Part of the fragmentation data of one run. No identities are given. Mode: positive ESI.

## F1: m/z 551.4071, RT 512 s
(551.4055,1.000); (549.4279,0.363); (549.3810,0.111); (548.9257,0.745); (548.4279,0.755); (542.8900,0.440); (542.3935,0.680); (540.9138,0.389); (540.4132,0.572); (539.9107,0.827); (356.7791,0.147); (328.2663,0.118); (327.7565,0.135); (301.2110,0.111); (295.2214,0.118); (289.2408,0.130); (272.1970,0.139); (270.2226,0.101); (269.7185,0.106); (244.1608,0.123); (233.1743,0.135); (231.1924,0.108); (214.1521,0.183); (185.1369,0.132); (174.1535,0.142); (173.1514,0.604); (117.0894,0.238); (115.1114,0.204)

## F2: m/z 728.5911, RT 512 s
(728.5854,1.000); (726.5168,0.102); (725.9778,0.090); (712.5676,0.199); (711.5599,0.395); (709.4747,0.108); (691.4819,0.123); (483.3654,0.093); (453.2439,0.111); (401.2148,0.069); (365.1305,0.096); (338.1071,0.208); (337.1037,0.738); (313.1584,0.066); (309.2761,0.093); (267.1639,0.063); (248.0407,0.069); (239.1541,0.066); (227.1296,0.123); (220.1529,0.069); (185.1207,0.084); (169.1945,0.087); (164.1129,0.066); (152.0687,0.069); (135.1160,0.120); (133.0831,0.072); (119.0824,0.078); (105.0675,0.072)

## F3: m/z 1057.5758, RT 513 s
(1057.5697,1.000); (1054.6167,0.053); (1053.6237,0.099); (1052.6262,0.032); (946.4344,0.035); (945.4484,0.034); (881.4871,0.022); (799.3875,0.028); (746.3461,0.028); (745.3420,0.028); (735.4310,0.040); (682.3801,0.036); (681.3794,0.022); (601.2997,0.020); (599.2740,0.028); (569.2608,0.020); (545.2315,0.052); (535.3152,0.025); (481.2735,0.028); (423.2055,0.022); (378.1919,0.020); (313.2350,0.031); (255.1626,0.019); (201.1084,0.027); (178.0934,0.021); (177.0892,0.073); (111.0470,0.030); (105.0311,0.035)

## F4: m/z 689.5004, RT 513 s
(689.4938,1.000); (687.4663,0.095); (686.5687,0.076); (686.3940,0.039); (683.4646,0.031); (633.4921,0.041); (494.3769,0.036); (407.3648,0.029); (377.3175,0.029); (377.1914,0.036); (365.1345,0.036); (335.2148,0.040); (298.9478,0.036); (298.2847,0.036); (273.1767,0.035); (254.8723,0.032); (252.1563,0.035); (247.1147,0.035); (227.1248,0.028); (213.1446,0.028); (195.1062,0.035); (177.0901,0.055); (156.1807,0.031); (143.0900,0.029); (123.0814,0.032); (112.0874,0.028); (107.0824,0.031); (94.0790,0.040)

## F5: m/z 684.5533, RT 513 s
(684.5566,1.000); (682.5157,0.072); (682.4395,0.087); (668.5311,0.190); (667.5311,0.384); (632.4982,0.082); (631.4928,0.142); (631.4517,0.085); (523.3641,0.087); (507.3679,0.075); (429.2784,0.070); (397.2345,0.125); (369.2637,0.172); (368.1385,0.075); (366.1385,0.087); (365.1342,0.082); (355.2825,0.137); (351.2473,0.145); (338.1103,0.132); (337.2729,0.167); (295.2241,0.217); (281.2467,0.105); (277.2147,0.165); (263.2292,0.085); (259.1409,0.112); (241.1401,0.095); (229.1408,0.087); (150.1040,0.072)

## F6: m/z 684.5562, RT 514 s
(684.5591,1.000); (682.5132,0.141); (669.5523,0.084); (668.5207,0.165); (667.5296,0.357); (631.4856,0.151); (613.4882,0.094); (521.3803,0.104); (386.3030,0.111); (369.2640,0.141); (366.1453,0.125); (365.1326,0.098); (355.2805,0.252); (351.2513,0.195); (343.3243,0.104); (337.1206,0.098); (309.2794,0.125); (301.2210,0.091); (295.2252,0.151); (277.2176,0.098); (229.1438,0.138); (163.1432,0.094); (153.1593,0.091); (151.1166,0.088); (135.1230,0.091); (129.0546,0.111); (125.0923,0.084); (105.0710,0.128)

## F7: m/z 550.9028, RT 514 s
(550.9046,1.000); (548.9237,0.295); (548.5064,0.127); (548.4240,0.613); (547.0035,0.078); (542.8942,0.090); (542.3896,0.228); (541.4121,0.095); (540.4173,0.150); (539.9120,0.384); (378.2614,0.084); (367.2407,0.075); (365.2926,0.078); (357.2888,0.084); (347.2791,0.130); (310.2277,0.075); (301.2279,0.124); (298.7314,0.078); (295.2504,0.081); (266.1396,0.292); (248.1261,0.104); (243.1730,0.092); (231.1952,0.162); (221.1133,0.075); (203.1578,0.075); (202.1194,0.116); (173.1498,0.159); (115.1090,0.116)

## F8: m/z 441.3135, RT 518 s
(439.3330,0.269); (438.3882,0.078); (425.4476,0.102); (423.7434,0.071); (423.3710,0.105); (421.3561,0.054); (399.2925,0.065); (385.1820,0.071); (337.0974,0.119); (301.1478,0.068); (281.0464,0.071); (203.1405,0.082); (190.8969,0.065); (185.0096,0.065); (176.0148,0.071); (175.0126,1.000); (157.0046,0.075); (127.1485,0.092); (115.0791,0.065); (111.1170,0.082)

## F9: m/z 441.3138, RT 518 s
(441.3142,0.038); (439.3416,0.102); (439.1624,0.045); (438.3632,0.055); (415.3384,0.045); (415.0751,0.057); (381.3948,0.047); (353.3124,0.045); (316.1629,0.057); (315.1662,0.045); (301.1516,0.052); (293.1835,0.047); (257.2359,0.045); (249.1564,0.050); (232.2195,0.069); (209.1577,0.059); (193.0215,0.085); (177.0865,0.047); (177.0167,0.071); (176.0129,0.168); (175.0134,1.000); (157.0018,0.045); (133.0761,0.055); (100.1001,0.050)

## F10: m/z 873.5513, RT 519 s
(873.5439,1.000); (871.1238,0.068); (870.6693,0.075); (835.5776,0.073); (735.3892,0.073); (733.3839,0.080); (702.4564,0.057); (593.2344,0.075); (534.3760,0.064); (533.3835,0.141); (514.2714,0.134); (513.2643,0.232); (497.2631,0.059); (496.2542,0.127); (495.2532,0.382); (441.3153,0.080); (441.2052,0.075); (424.1947,0.089); (423.1965,0.236); (381.3521,0.064); (379.1962,0.070); (376.1172,0.066); (375.1171,0.064); (351.1434,0.073); (273.1632,0.089); (255.1547,0.066); (201.1182,0.061); (175.0120,0.132)

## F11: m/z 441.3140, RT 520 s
(438.3716,0.040); (395.2712,0.044); (373.0773,0.056); (353.8732,0.040); (315.1673,0.113); (302.1565,0.065); (301.1538,0.069); (298.0236,0.048); (297.2896,0.044); (263.2462,0.042); (256.0765,0.040); (253.7656,0.046); (253.0504,0.044); (249.1847,0.040); (241.0578,0.040); (229.2118,0.040); (201.1057,0.031); (193.0249,0.121); (183.1027,0.050); (176.0151,0.157); (175.0140,1.000); (161.1338,0.044); (157.0066,0.079); (133.0994,0.042); (129.0544,0.040); (107.9646,0.046); (107.0864,0.042); (94.0751,0.042)

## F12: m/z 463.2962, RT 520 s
(463.2931,0.582); (461.3255,0.046); (449.4074,0.062); (448.4068,0.261); (447.4019,1.000); (445.3625,0.046); (430.3663,0.064); (425.3634,0.087); (385.3649,0.056); (381.2084,0.051); (381.1153,0.054); (343.3535,0.069); (341.3409,0.062); (323.1337,0.041); (316.3503,0.054); (309.1707,0.049); (297.3067,0.049); (223.1185,0.064); (195.1206,0.403); (179.1109,0.049); (177.1129,0.074); (175.0157,0.059); (169.1970,0.069); (151.0995,0.123); (133.0830,0.144); (131.0724,0.049); (117.0904,0.051)

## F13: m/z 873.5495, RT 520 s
(873.5461,1.000); (871.6145,0.061); (871.5590,0.067); (853.5827,0.069); (834.5601,0.055); (733.3809,0.065); (593.2321,0.112); (533.3841,0.112); (514.2731,0.067); (513.2654,0.260); (496.2574,0.122); (495.2533,0.498); (473.3295,0.053); (451.3347,0.053); (441.2055,0.096); (424.1977,0.067); (423.1976,0.183); (379.2108,0.081); (321.0660,0.096); (313.1567,0.055); (283.2740,0.053); (273.1700,0.081); (261.1258,0.055); (243.0993,0.057); (232.1407,0.067); (201.1117,0.077); (175.0112,0.122); (98.9846,0.069)

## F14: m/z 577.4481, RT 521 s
(572.4184,0.140); (571.4053,0.498); (570.4383,0.144); (569.9395,0.179); (569.4341,0.917); (568.9308,1.000); (563.4192,0.135); (557.4164,0.122); (472.8781,0.149); (401.2306,0.118); (365.1258,0.144); (337.3064,0.166); (337.0994,0.135); (299.2365,0.118); (291.2141,0.144); (272.1955,0.140); (269.7171,0.179); (261.7066,0.118); (261.2019,0.114); (261.1209,0.162); (241.1989,0.210); (233.1784,0.153); (231.1914,0.166); (173.1535,0.297); (129.0522,0.218); (117.0879,0.363); (116.1167,0.144); (115.1109,0.511)

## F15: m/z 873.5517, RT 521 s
(873.5471,1.000); (870.6379,0.087); (852.5802,0.087); (734.3909,0.068); (733.3883,0.153); (601.3798,0.080); (593.2373,0.057); (534.3918,0.078); (533.3808,0.105); (532.3924,0.073); (531.3808,0.114); (514.2808,0.057); (513.3604,0.057); (513.2701,0.347); (497.2591,0.057); (496.2571,0.080); (495.2559,0.381); (424.1985,0.066); (423.1913,0.244); (379.2059,0.075); (313.1552,0.057); (295.1521,0.091); (241.1006,0.064); (203.1142,0.082); (202.1161,0.146); (201.1112,0.066); (177.0922,0.057); (121.0999,0.066)

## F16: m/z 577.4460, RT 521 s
(577.4405,1.000); (572.4084,0.039); (571.9106,0.101); (571.4122,0.148); (570.9363,0.032); (570.4438,0.030); (569.9381,0.145); (569.4328,0.343); (568.9329,0.385); (563.4062,0.034); (563.3685,0.033); (405.3179,0.038); (365.1314,0.040); (357.2889,0.030); (356.7853,0.031); (337.3063,0.039); (337.1021,0.043); (327.7567,0.039); (298.7411,0.048); (270.2221,0.041); (269.7153,0.032); (233.1706,0.075); (231.1947,0.075); (214.1545,0.049); (185.1287,0.032); (173.1517,0.191); (117.0909,0.033); (115.1104,0.109)

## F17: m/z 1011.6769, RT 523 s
(1011.6724,1.000); (1009.7010,0.086); (1008.7174,0.113); (1007.7173,0.147); (993.7146,0.071); (945.6392,0.055); (701.4467,0.055); (700.4487,0.124); (699.6141,0.059); (699.4442,0.477); (686.4672,0.092); (685.4615,0.092); (645.4693,0.061); (627.4506,0.111); (349.1959,0.147); (336.2202,0.084); (335.2202,0.353); (331.1882,0.078); (295.2201,0.055); (291.1974,0.061); (277.2152,0.067); (275.1913,0.080); (221.1599,0.057); (211.1320,0.088); (153.0854,0.053); (123.1119,0.055); (117.0647,0.055); (104.0591,0.055)

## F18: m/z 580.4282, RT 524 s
(580.4255,1.000); (578.4480,0.220); (577.9490,0.564); (577.4459,0.544); (572.4053,0.051); (571.9099,0.094); (571.4153,0.182); (570.4333,0.054); (569.9396,0.137); (569.4327,0.212); (568.9329,0.337); (327.7602,0.061); (301.2211,0.046); (299.2392,0.051); (298.7441,0.041); (289.2369,0.076); (272.1939,0.050); (269.7194,0.079); (243.1734,0.094); (233.1754,0.082); (231.1930,0.133); (214.1553,0.071); (175.1310,0.042); (174.1550,0.054); (173.1532,0.197); (141.1127,0.039); (117.0905,0.073); (115.1110,0.136)

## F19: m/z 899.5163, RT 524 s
(899.5111,1.000); (897.7147,0.049); (896.7274,0.078); (896.5622,0.047); (895.5762,0.043); (777.4682,0.058); (745.3529,0.089); (731.4144,0.047); (577.3896,0.093); (559.2490,0.047); (557.4216,0.045); (545.2379,0.095); (524.3743,0.043); (524.3193,0.047); (523.3200,0.047); (477.2303,0.062); (401.2029,0.045); (356.1397,0.045); (345.1353,0.047); (284.2708,0.045); (262.0735,0.047); (255.1632,0.074); (249.0374,0.047); (231.2058,0.045); (177.0880,0.089); (129.0522,0.068); (123.0427,0.043); (105.0309,0.072)

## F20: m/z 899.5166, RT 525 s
(899.5118,1.000); (897.7686,0.042); (897.6758,0.031); (896.7357,0.043); (895.5752,0.033); (777.4814,0.037); (746.3452,0.036); (745.3356,0.053); (723.4308,0.033); (599.2838,0.045); (583.4268,0.029); (578.3007,0.031); (577.3705,0.058); (545.2339,0.062); (523.3203,0.040); (465.3531,0.029); (401.2173,0.032); (399.1824,0.030); (378.2102,0.051); (356.2794,0.061); (344.8658,0.029); (283.2727,0.043); (239.0711,0.029); (177.0885,0.096); (153.0289,0.033); (113.1317,0.030); (111.0458,0.033); (105.0331,0.030)

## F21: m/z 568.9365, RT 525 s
(568.9297,0.799); (552.5012,0.167); (539.5031,0.137); (539.4133,0.128); (485.3385,0.154); (392.3165,0.111); (349.2498,0.137); (309.1360,0.132); (301.2174,0.205); (298.7382,0.111); (291.2160,0.111); (289.2369,0.158); (272.6962,0.107); (272.1993,0.201); (269.7194,0.226); (268.2048,0.150); (265.2566,0.132); (261.2020,0.197); (250.2059,0.111); (243.1739,0.154); (241.2061,0.214); (233.1687,0.269); (231.1944,0.273); (214.1539,0.239); (196.1351,0.115); (174.1542,0.141); (173.1525,1.000); (115.1108,0.137)

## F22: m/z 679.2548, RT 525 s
(677.6053,0.040); (677.4240,0.055); (676.6194,0.034); (367.1486,0.031); (366.1389,0.233); (365.1348,1.000); (338.1044,0.159); (337.1030,0.483); (283.2612,0.091)

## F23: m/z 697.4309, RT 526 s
(697.4273,1.000); (694.4631,0.088); (688.5364,0.088); (577.3043,0.117); (492.3940,0.078); (465.4002,0.068); (465.3701,0.104); (410.7567,0.078); (399.2318,0.068); (381.2009,0.078); (381.1090,0.104); (359.0383,0.081); (354.3074,0.072); (353.0760,0.068); (337.3020,0.065); (337.1100,0.078); (320.1846,0.088); (293.1360,0.075); (267.1639,0.065); (233.1143,0.072); (183.0894,0.075); (178.0921,0.140); (163.0728,0.068); (153.1026,0.078); (151.1092,0.068); (111.1149,0.085); (109.0997,0.068); (106.0357,0.081)

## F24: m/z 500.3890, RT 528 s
(498.3234,0.064); (497.3764,0.064); (463.2740,0.064); (456.3254,0.094); (455.3283,0.134); (429.3607,0.064); (425.7226,0.070); (417.3711,0.070); (382.9808,0.067); (377.1957,0.101); (365.1457,0.064); (315.7779,0.070); (315.1696,0.235); (265.0428,0.067); (231.1393,0.079); (216.0453,0.067); (200.1706,0.070); (198.1216,0.116); (197.1157,0.088); (179.1110,0.070); (176.0200,0.125); (175.0140,1.000); (141.1606,0.110); (141.0614,0.061); (137.1014,0.067); (133.1014,0.076); (121.0977,0.061); (105.0359,0.113)

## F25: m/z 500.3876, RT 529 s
(500.3830,0.033); (497.3476,0.031); (481.4267,0.031); (479.3438,0.039); (463.3763,0.044); (463.2368,0.031); (455.3239,0.129); (365.1420,0.059); (349.2399,0.034); (316.1796,0.067); (315.1682,0.181); (295.0283,0.031); (262.1186,0.042); (236.1261,0.034); (193.0232,0.093); (177.0900,0.093); (176.0162,0.044); (175.9086,0.031); (175.0141,1.000); (171.0597,0.037); (170.0723,0.044); (141.1158,0.036); (133.0994,0.031); (111.0458,0.033); (107.0865,0.044); (105.0349,0.067)

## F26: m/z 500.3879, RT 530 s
(456.3326,0.039); (455.3275,0.162); (377.1879,0.035); (316.1707,0.047); (315.1702,0.268); (193.0242,0.077); (177.0895,0.033); (177.0195,0.043); (176.0171,0.071); (175.8954,0.032); (175.0136,1.000)

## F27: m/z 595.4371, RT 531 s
(593.3992,0.103); (592.3823,0.103); (581.4641,0.073); (525.3785,0.149); (455.3187,0.106); (365.1406,0.070); (355.2847,0.076); (323.2549,0.086); (321.3204,0.066); (305.1638,0.070); (293.1700,0.093); (293.1359,0.070); (289.2431,0.073); (281.1832,0.073); (233.1754,0.079); (207.8717,0.103); (203.1746,0.093); (192.0166,0.066); (183.0947,0.063); (173.1533,0.063); (161.0859,0.076); (142.1177,0.139); (141.1123,1.000); (137.0595,0.063); (117.0926,0.076); (113.0936,0.070); (112.0852,0.212); (99.0784,0.076)

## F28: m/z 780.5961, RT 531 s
(780.5935,1.000); (778.6736,0.084); (778.5062,0.107); (777.5421,0.054); (777.4722,0.147); (776.5244,0.040); (772.0862,0.055); (761.6588,0.054); (385.2251,0.040); (366.1374,0.181); (365.1343,0.974); (351.1074,0.043); (341.2629,0.054); (337.1007,0.041); (325.1962,0.109); (313.2322,0.041); (289.2379,0.038); (283.2640,0.187); (269.2281,0.040); (233.1676,0.058); (215.1316,0.040); (204.9952,0.038); (173.1507,0.194); (155.0447,0.041); (117.0913,0.078); (115.1106,0.113); (115.0770,0.046); (111.0479,0.046)

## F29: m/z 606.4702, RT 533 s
(606.4672,1.000); (601.4318,0.030); (600.9322,0.072); (600.4280,0.050); (599.9578,0.025); (598.9543,0.082); (598.4540,0.241); (597.9526,0.257); (586.4338,0.029); (495.2932,0.082); (423.3608,0.036); (357.7886,0.027); (328.2584,0.029); (327.7644,0.026); (327.2476,0.051); (298.7404,0.027); (291.2093,0.023); (277.2002,0.023); (269.7174,0.024); (243.1812,0.030); (233.1709,0.036); (232.1951,0.028); (231.1941,0.059); (175.1296,0.034); (173.1518,0.056); (159.1362,0.032); (117.0902,0.034); (115.1103,0.033)

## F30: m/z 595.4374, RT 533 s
(595.4353,0.076); (593.4025,0.076); (592.4461,0.071); (592.3954,0.068); (525.4056,0.065); (312.1494,0.055); (298.7381,0.058); (295.1868,0.139); (290.2437,0.101); (289.2345,0.093); (261.2083,0.134); (233.1738,0.071); (232.1984,0.081); (231.1919,0.063); (215.1724,0.058); (213.1097,0.063); (205.1034,0.068); (175.1314,0.058); (175.0168,0.091); (174.1595,0.071); (173.1521,0.237); (158.9632,0.058); (142.1167,0.156); (141.1124,1.000); (129.0545,0.058); (123.1144,0.058); (112.0851,0.171); (98.9142,0.055)

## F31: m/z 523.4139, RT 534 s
(523.4105,0.950); (521.2133,0.511); (480.3107,0.118); (479.3140,0.189); (478.3172,0.071); (442.2977,0.079); (412.3217,0.075); (399.0634,0.071); (394.3235,0.071); (385.2584,0.121); (384.2599,0.150); (383.2550,0.872); (345.8412,0.071); (310.9003,0.071); (310.8022,0.079); (287.1758,0.093); (261.2052,0.071); (261.1153,0.086); (244.1015,0.182); (243.9341,0.075); (243.0954,1.000); (239.1387,0.075); (190.1314,0.093); (145.1220,0.268); (141.1631,0.093); (115.1112,0.089); (105.0354,0.093); (98.9840,0.182)

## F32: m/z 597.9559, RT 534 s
(597.9514,0.560); (596.4357,0.258); (595.4353,0.308); (585.4291,0.126); (407.2934,0.104); (359.2584,0.090); (328.7617,0.129); (327.2514,0.428); (311.2124,0.104); (298.7340,0.185); (289.2301,0.104); (272.1981,0.132); (270.2223,0.140); (269.7177,0.174); (243.1719,0.090); (233.1708,0.115); (231.1988,0.109); (225.0742,0.266); (215.1212,0.078); (214.1549,0.137); (175.0132,0.092); (174.1558,0.098); (173.1525,0.401); (142.1126,0.112); (141.1128,1.000); (115.1100,0.182); (112.0839,0.199); (105.0340,0.084)

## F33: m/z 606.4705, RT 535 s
(606.4677,1.000); (603.4709,0.021); (601.4355,0.024); (600.9314,0.035); (600.4302,0.086); (599.4620,0.034); (598.9562,0.076); (598.4547,0.190); (597.9522,0.243); (495.2897,0.027); (405.3146,0.022); (356.7823,0.022); (328.2658,0.021); (327.7592,0.030); (301.2128,0.024); (299.2422,0.020); (298.7399,0.052); (289.2383,0.036); (269.7202,0.054); (243.1764,0.023); (233.1741,0.034); (232.1994,0.022); (231.1938,0.088); (214.1548,0.026); (175.1304,0.039); (173.1528,0.126); (117.0907,0.035); (115.1118,0.056)

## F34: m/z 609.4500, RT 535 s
(609.4464,1.000); (607.4702,0.252); (607.4169,0.302); (606.9686,0.625); (606.4673,0.674); (606.4027,0.034); (601.4386,0.061); (600.9341,0.053); (600.4362,0.096); (598.9554,0.079); (598.4554,0.198); (597.9520,0.187); (371.2420,0.044); (349.2574,0.030); (347.2748,0.029); (298.7419,0.053); (295.2250,0.026); (289.2360,0.034); (272.1960,0.028); (270.2188,0.030); (269.7167,0.043); (249.2061,0.035); (231.1944,0.051); (214.1546,0.027); (174.1540,0.039); (173.1526,0.153); (117.0914,0.055); (115.1119,0.068)

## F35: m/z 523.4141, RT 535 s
(523.4107,0.584); (521.3985,0.079); (521.2124,0.406); (480.3221,0.042); (479.3173,0.124); (478.3128,0.042); (384.2600,0.278); (383.2530,1.000); (379.2897,0.044); (327.1993,0.049); (311.2580,0.051); (285.2787,0.047); (272.9369,0.044); (270.2077,0.061); (253.1815,0.054); (244.0978,0.070); (243.0984,0.960); (225.0741,0.051); (225.0442,0.056); (187.0328,0.058); (181.1228,0.058); (175.0155,0.051); (146.1224,0.042); (145.1197,0.299); (141.1607,0.058); (124.9989,0.093); (98.9954,0.049); (98.9815,0.096)

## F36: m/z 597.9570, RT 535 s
(597.9554,0.733); (595.4359,0.356); (583.4150,0.291); (411.2701,0.322); (405.3167,0.140); (386.2933,0.147); (347.2766,0.188); (327.7562,0.175); (298.7371,0.298); (289.2370,0.219); (272.1984,0.178); (270.2240,0.175); (269.7168,0.418); (243.1736,0.154); (233.1718,0.274); (232.1950,0.140); (231.1962,0.284); (225.0741,0.401); (214.1537,0.274); (212.1763,0.151); (207.0689,0.137); (183.1016,0.164); (173.1526,0.490); (142.1143,0.144); (141.1122,1.000); (117.0925,0.178); (115.1117,0.240); (112.0879,0.233)

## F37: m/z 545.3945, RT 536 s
(545.3947,1.000); (522.7049,0.034); (512.4287,0.034); (511.4306,0.030); (478.3127,0.023); (477.3107,0.066); (463.2882,0.037); (441.2877,0.030); (434.2855,0.043); (421.2102,0.039); (406.2362,0.041); (405.2405,0.068); (397.3812,0.039); (365.1416,0.064); (301.2796,0.037); (265.0795,0.131); (227.9525,0.037); (185.1151,0.197); (175.0197,0.025); (149.0924,0.039); (102.9548,0.046)

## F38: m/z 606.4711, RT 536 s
(606.4667,1.000); (601.4314,0.035); (600.9320,0.071); (600.4306,0.119); (599.4632,0.030); (598.9598,0.076); (598.4559,0.230); (597.9547,0.214); (406.3212,0.028); (347.2781,0.025); (327.7567,0.026); (299.2396,0.023); (298.7361,0.022); (291.2169,0.025); (289.2382,0.030); (270.2192,0.026); (269.7175,0.072); (243.1746,0.059); (233.1730,0.036); (232.1985,0.023); (231.1924,0.108); (214.1549,0.033); (175.1312,0.034); (174.1590,0.023); (173.1518,0.144); (117.0896,0.066); (115.1098,0.117)

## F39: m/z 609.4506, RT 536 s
(609.4465,1.000); (607.4710,0.312); (607.4131,0.089); (606.9689,0.602); (606.4689,0.594); (606.4026,0.048); (600.9312,0.046); (600.4307,0.088); (599.4538,0.048); (598.9544,0.082); (598.4548,0.177); (597.9562,0.165); (445.3191,0.031); (327.7614,0.037); (311.2151,0.028); (301.2217,0.029); (298.7375,0.039); (289.2328,0.035); (269.7179,0.042); (243.1743,0.030); (233.1735,0.064); (231.1904,0.069); (214.1538,0.035); (175.1309,0.072); (174.1555,0.027); (173.1523,0.202); (117.0905,0.035); (115.1098,0.055)

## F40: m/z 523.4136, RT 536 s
(523.4088,0.934); (521.2147,0.268); (481.3087,0.032); (441.4157,0.031); (399.1704,0.034); (385.2552,0.111); (384.2584,0.099); (383.2537,1.000); (369.4153,0.032); (369.2319,0.048); (335.2166,0.031); (244.1514,0.039); (244.1001,0.073); (243.0962,0.729); (223.0918,0.035); (193.0787,0.034); (187.0326,0.055); (175.0131,0.054); (145.1219,0.182); (127.0006,0.034); (98.9822,0.037)

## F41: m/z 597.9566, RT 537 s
(597.9526,0.763); (596.4422,0.130); (595.4284,0.242); (583.4200,0.112); (524.3982,0.120); (523.4043,0.163); (467.3342,0.125); (453.2774,0.107); (411.2749,0.333); (311.2176,0.158); (301.2158,0.165); (298.7381,0.168); (272.1936,0.183); (270.2238,0.112); (269.7160,0.379); (243.1723,0.209); (233.1697,0.120); (231.1954,0.262); (225.0747,0.585); (214.1539,0.181); (207.0633,0.260); (197.0770,0.107); (179.0724,0.107); (173.1539,0.435); (142.1134,0.137); (141.1120,1.000); (117.0904,0.163); (115.1108,0.277)

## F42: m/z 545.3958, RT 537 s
(545.3931,1.000); (543.3990,0.024); (543.2664,0.028); (524.4788,0.029); (509.4135,0.028); (478.3039,0.042); (475.3994,0.028); (421.3181,0.035); (408.9735,0.029); (405.2362,0.021); (354.8726,0.031); (337.0960,0.032); (316.1736,0.028); (266.0825,0.028); (265.0808,0.140); (258.1423,0.031); (247.0709,0.027); (225.1694,0.034); (221.1274,0.028); (191.0013,0.029); (186.1120,0.027); (185.1132,0.101); (177.1156,0.038); (157.0489,0.028); (146.1069,0.027); (120.9664,0.034); (105.0675,0.029); (90.0900,0.031)

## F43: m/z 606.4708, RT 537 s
(606.4663,1.000); (601.4388,0.037); (600.9323,0.040); (600.4269,0.051); (599.4633,0.023); (598.9563,0.100); (598.4562,0.182); (597.9526,0.306); (545.3791,0.026); (433.2506,0.035); (414.8322,0.022); (347.2767,0.025); (337.2726,0.025); (330.2410,0.028); (327.7563,0.031); (298.7412,0.037); (270.2182,0.034); (243.1728,0.031); (233.1727,0.027); (232.2019,0.027); (231.1957,0.041); (225.0747,0.070); (214.1543,0.024); (175.1331,0.043); (174.1555,0.027); (173.1530,0.129); (117.0898,0.073); (115.1104,0.067)

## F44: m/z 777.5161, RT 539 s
(777.5128,1.000); (775.5546,0.064); (774.5313,0.065); (772.0779,0.074); (478.3040,0.050); (463.3584,0.064); (441.2066,0.076); (425.3617,0.049); (385.8029,0.087); (365.1317,0.052); (348.7533,0.047); (337.3069,0.050); (299.2332,0.082); (295.1512,0.060); (283.2589,0.065); (275.1716,0.049); (274.1714,0.067); (271.7065,0.045); (269.7197,0.133); (265.1302,0.052); (249.2017,0.049); (233.1712,0.059); (231.1935,0.138); (214.1530,0.102); (212.1675,0.045); (174.1568,0.049); (173.1534,0.186); (117.0877,0.065)

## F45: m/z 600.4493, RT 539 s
(598.4629,0.181); (523.3958,0.384); (473.3014,0.167); (468.3504,0.163); (411.2722,0.656); (365.1366,0.138); (338.1962,0.141); (327.2514,0.406); (311.2228,0.134); (300.1534,0.170); (299.1459,1.000); (281.1375,0.352); (273.2130,0.152); (255.1922,0.333); (231.1915,0.170); (225.0751,0.971); (207.0631,0.232); (201.1125,0.156); (179.0682,0.134); (177.0908,0.232); (175.1342,0.217); (173.1524,0.511); (161.0594,0.315); (133.0630,0.159); (129.0520,0.235); (115.1156,0.152); (105.0685,0.163); (105.0308,0.170)

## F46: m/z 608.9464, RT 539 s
(608.9452,1.000); (607.4152,0.195); (606.9689,0.704); (606.4690,0.638); (606.4156,0.112); (605.4019,0.084); (601.9332,0.040); (600.9305,0.093); (600.4315,0.069); (598.9547,0.046); (598.4520,0.212); (597.9542,0.149); (561.3924,0.035); (546.3860,0.034); (493.2743,0.035); (365.1271,0.044); (309.2163,0.040); (298.7373,0.037); (269.7177,0.044); (243.1739,0.043); (233.1757,0.089); (231.1953,0.078); (209.0687,0.041); (207.0639,0.037); (177.0909,0.049); (173.1524,0.215); (117.0882,0.061); (115.1099,0.094)

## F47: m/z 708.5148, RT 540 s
(708.5089,0.247); (664.4532,0.145); (663.4516,0.219); (622.4335,0.038); (621.4335,0.038); (607.3971,0.038); (496.2761,0.078); (495.2663,0.113); (440.2070,0.057); (439.2012,0.227); (383.1389,0.109); (367.1399,0.072); (366.1373,0.190); (365.1343,1.000); (329.0825,0.035); (327.0772,0.117); (308.1371,0.033); (307.1070,0.035); (251.0473,0.039)

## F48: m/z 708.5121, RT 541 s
(708.5106,0.225); (665.4496,0.032); (664.4537,0.078); (663.4525,0.149); (621.4351,0.043); (607.3921,0.031); (496.2654,0.032); (495.2631,0.137); (440.2056,0.087); (439.1991,0.154); (383.1413,0.189); (366.1381,0.202); (365.1340,1.000); (327.0785,0.073)

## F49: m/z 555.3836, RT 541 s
(539.4363,0.055); (538.4348,0.050); (528.9733,0.050); (520.4118,0.071); (493.3209,0.063); (439.3798,0.058); (416.2346,0.066); (415.2079,0.039); (365.1252,0.060); (337.0937,0.039); (330.3170,0.052); (311.1737,0.058); (254.1776,0.060); (233.1750,0.050); (221.1363,0.063); (219.0598,0.073); (211.1250,0.068); (187.1468,0.052); (185.1098,0.055); (182.9630,0.052); (178.0920,0.165); (177.0896,1.000); (133.0831,0.050); (123.0423,0.092); (107.0350,0.055); (106.0399,0.060); (105.0313,0.218); (99.0428,0.050)

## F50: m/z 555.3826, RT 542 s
(552.8729,0.067); (550.8039,0.048); (539.4330,0.046); (537.9780,0.055); (518.1735,0.055); (503.2884,0.044); (484.4805,0.048); (446.1105,0.044); (439.3671,0.053); (414.1886,0.044); (413.3191,0.046); (355.1310,0.048); (307.1639,0.048); (271.9030,0.044); (231.1483,0.051); (221.1451,0.048); (179.0963,0.055); (178.0930,0.200); (177.0905,1.000); (173.1533,0.062); (124.0493,0.053); (123.0438,0.044); (106.0367,0.044); (105.0654,0.051); (105.0512,0.044); (105.0323,0.177); (99.1160,0.051); (93.0731,0.048)

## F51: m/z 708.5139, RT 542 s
(708.5096,0.163); (664.4574,0.087); (663.4476,0.125); (621.4307,0.033); (495.2621,0.063); (439.1990,0.146); (383.1407,0.096); (367.1414,0.041); (366.1378,0.241); (365.1352,1.000); (327.0765,0.060); (307.1034,0.033)

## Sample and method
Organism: Homo sapiens
Acquired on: maXis
Preparation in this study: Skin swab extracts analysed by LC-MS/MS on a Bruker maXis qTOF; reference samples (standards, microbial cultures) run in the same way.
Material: skin swab
Data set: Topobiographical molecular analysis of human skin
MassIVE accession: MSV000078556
